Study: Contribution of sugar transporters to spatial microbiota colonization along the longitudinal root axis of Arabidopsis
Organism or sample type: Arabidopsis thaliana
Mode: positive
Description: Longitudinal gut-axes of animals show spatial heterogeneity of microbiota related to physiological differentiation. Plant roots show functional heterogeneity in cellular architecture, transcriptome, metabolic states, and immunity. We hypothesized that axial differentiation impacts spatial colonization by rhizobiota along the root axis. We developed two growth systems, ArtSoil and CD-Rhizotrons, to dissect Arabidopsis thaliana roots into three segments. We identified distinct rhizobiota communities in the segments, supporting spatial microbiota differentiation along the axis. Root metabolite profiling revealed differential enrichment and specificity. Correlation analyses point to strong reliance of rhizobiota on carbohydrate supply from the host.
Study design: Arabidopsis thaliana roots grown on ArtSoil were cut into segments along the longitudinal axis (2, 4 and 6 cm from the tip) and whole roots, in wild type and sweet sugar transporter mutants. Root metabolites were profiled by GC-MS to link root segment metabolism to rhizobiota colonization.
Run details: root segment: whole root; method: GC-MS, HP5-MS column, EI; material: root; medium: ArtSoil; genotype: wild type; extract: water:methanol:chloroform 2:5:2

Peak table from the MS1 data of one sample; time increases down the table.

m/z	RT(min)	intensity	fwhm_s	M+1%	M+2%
291.138	13.45	1.1e4	1	-	-
271.127	13.45	9.8e3	2	-	-
215.099	13.45	9.5e3	2	-	-
360.173	13.45	9.1e3	2	-	-
89.045	13.45	9.1e3	3	12	-
101.046	13.45	8.4e3	1	-	-
81.037	13.45	8.1e3	2	-	-
177.081	13.45	7.6e3	2	19	14
99.032	13.45	7.1e3	1	-	-
111.035	13.45	6.6e3	1	-	-
332.167	13.45	6.0e3	2	-	-
127.048	13.45	5.9e3	1	-	-
270.120	13.45	5.4e3	2	-	-
119.003	13.45	5.0e3	2	-	-
119.037	13.45	4.8e3	2	-	-
175.071	13.45	4.7e3	2	-	-
361.175	13.45	4.4e3	2	-	-
91.060	13.45	4.0e3	3	-	-
242.122	13.45	3.6e3	1	-	-
190.090	13.45	3.1e3	1	-	-
379.178	13.45	3.1e3	1	-	-
125.048	13.45	2.9e3	2	-	-
109.038	13.45	2.7e3	1	-	-
318.158	13.46	1.6e4	2	-	-
207.042	13.46	7.1e3	2	-	-
309.145	13.46	5.5e3	2	31	12
253.027	13.46	4.0e3	2	25	-
148.179	13.46	3.4e3	2	-	-
105.037	13.48	5.6e3	5	-	-
333.149	13.49	6.4e3	2	30	-
277.155	13.49	3.1e3	2	27	21
277.159	13.50	2.8e3	1	-	-
189.085	13.50	6.5e3	2	-	-
307.166	13.50	3.8e3	2	30	-
205.113	13.50	3.3e3	2	-	-
257.113	13.55	5.6e3	2	26	-
105.035	13.55	2.8e3	4	-	-
104.029	13.55	5.7e3	2	-	-
217.110	13.56	2.3e4	1	25	10
251.101	13.56	2.0e4	2	22	16
